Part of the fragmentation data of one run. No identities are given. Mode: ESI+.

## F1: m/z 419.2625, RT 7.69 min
mz	norm. int. [%]
91.9597	70
92.0475	36
100.9949	72
158.8129	12
171.1403	78
352.7050	24
372.9904	82
381.1710	72
414.4603	56
416.2488	80
416.3950	32
419.2593	100

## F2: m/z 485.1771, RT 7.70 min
mz	norm. int. [%]
90.8809	31
111.0839	56
131.0826	35
140.1232	38
142.9379	100
155.8675	35
159.9685	50
183.0854	59
195.1189	56
254.1486	69
254.9169	36
270.9784	42
271.7980	35
303.0645	36
317.0872	56
325.2394	34
342.2482	40
353.2657	57
386.1209	28
393.8784	33
397.2267	41
405.8999	31
414.9626	44
437.1913	44
453.3321	53
477.1089	28
477.1958	60
483.3653	38

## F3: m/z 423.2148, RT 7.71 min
mz	norm. int. [%]
171.1380	90
173.9112	96
216.9276	50
295.1900	83
305.2057	35
311.0672	79
315.0035	60
333.0447	67
335.9199	88
351.0549	12
368.9314	98
382.2244	81
395.0088	62
408.1200	73
418.0655	100
420.3267	23
421.1717	65
421.1998	56

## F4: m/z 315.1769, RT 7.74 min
mz	norm. int. [%]
90.9910	55
136.1174	17
175.1101	81
219.0786	37
232.8885	73
277.2915	58
292.0669	59
301.8502	63
302.3621	44
308.2487	72
313.2099	100
313.3602	45

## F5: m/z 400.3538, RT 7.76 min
mz	norm. int. [%]
135.0052	69
143.0738	71
175.9221	12
177.1145	85
273.0333	65
287.8752	87
292.3050	73
297.3002	69
309.9210	96
312.9798	48
332.9543	73
338.3757	27
339.3684	71
350.0866	94
352.1188	31
352.3503	46
352.4026	79
353.3073	42
354.3891	52
355.3600	23
364.3974	40
382.4052	100
383.4124	69
385.2890	73
398.3782	46

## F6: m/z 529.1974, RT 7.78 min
mz	norm. int. [%]
112.9437	75
121.1053	45
130.0391	80
142.9548	100
145.9347	96
205.1260	59
209.0434	61
215.0561	59
219.0962	89
247.0267	50
252.8753	57
304.9698	38
310.9448	50
332.8600	46
375.2888	61
395.2704	75
401.3069	61
425.3543	54
463.9270	77
471.1645	59
493.2747	50
496.8346	75
507.2772	75
512.3500	77
518.9973	82
526.2854	43
527.3015	66
527.5004	63

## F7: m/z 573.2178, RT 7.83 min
mz	norm. int. [%]
111.0461	51
136.0126	49
142.9426	56
143.9436	51
239.0905	41
265.1592	49
273.2004	51
273.2695	49
301.2103	32
322.2637	65
324.1097	75
346.9319	40
377.1948	56
390.3396	45
406.2886	32
437.1813	100
444.1967	48
446.8513	39
449.3286	41
453.3444	45
470.3345	47
473.8151	37
493.3312	48
504.9839	41
516.7863	39
570.5298	53
571.3391	60
571.3936	63

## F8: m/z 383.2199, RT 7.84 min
mz	norm. int. [%]
170.9921	32
199.8728	21
201.0476	23
219.1959	27
288.9730	18
305.1951	34
313.1987	39
314.9997	28
381.2930	100
383.2183	21

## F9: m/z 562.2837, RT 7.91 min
mz	norm. int. [%]
243.0392	17
246.1389	22
290.1515	15
298.1719	24
306.2843	20
321.1324	23
359.0490	22
372.9018	18
375.1185	19
376.2177	22
383.1469	19
424.9617	15
425.0520	19
430.9013	19
455.0877	17
459.2490	18
501.3595	20
503.9516	29
513.3811	19
518.2804	16
525.4266	19
526.7913	16
530.3599	23
559.1407	33
559.4172	100
560.3481	20
560.4101	32
562.2878	32

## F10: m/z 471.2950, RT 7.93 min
mz	norm. int. [%]
88.9281	71
178.9916	39
217.9546	80
226.9532	80
233.1495	67
249.1484	84
270.9719	55
292.3489	45
296.2152	76
317.1404	55
317.7219	63
323.2257	63
397.2506	75
406.3411	65
407.0756	73
422.8201	63
423.2858	90
432.3036	86
453.1881	100
468.1796	65
468.5413	69
468.7266	55
469.1058	82
469.3515	57
469.3905	78

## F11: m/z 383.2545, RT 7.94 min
mz	norm. int. [%]
111.0421	24
133.0057	31
207.1544	19
232.2723	20
236.2959	30
240.8233	15
244.2446	14
260.0035	11
260.7871	20
261.3112	27
285.2273	18
311.3869	27
323.2259	20
325.0890	21
338.3425	47
338.3539	44
339.2180	20
339.3554	26
341.1890	24
341.9761	29
361.8982	23
362.3109	15
368.2975	20
371.8078	23
374.7413	20
375.9403	11
381.1827	28
381.3020	100

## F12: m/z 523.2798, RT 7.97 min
mz	norm. int. [%]
203.0618	63
212.1041	41
220.1370	40
226.9801	73
240.2399	76
267.1334	48
267.7973	60
286.1017	38
298.3405	62
310.1624	62
319.2952	76
337.8521	67
345.0482	44
384.2893	29
408.9326	75
411.9563	68
447.7314	54
448.7552	52
450.8654	60
455.3937	71
463.1939	59
479.3894	62
505.1857	57
506.2911	59
516.5200	30
521.3502	100
521.4069	59
521.4568	44

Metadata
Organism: Homo sapiens
Instrument: maXis
Clinical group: healthy
Extract: ethanol-water (1:1)
Material: skin swab
Method: electrospray ionization (positive), C18 reverse phase, maXis Impact
Project: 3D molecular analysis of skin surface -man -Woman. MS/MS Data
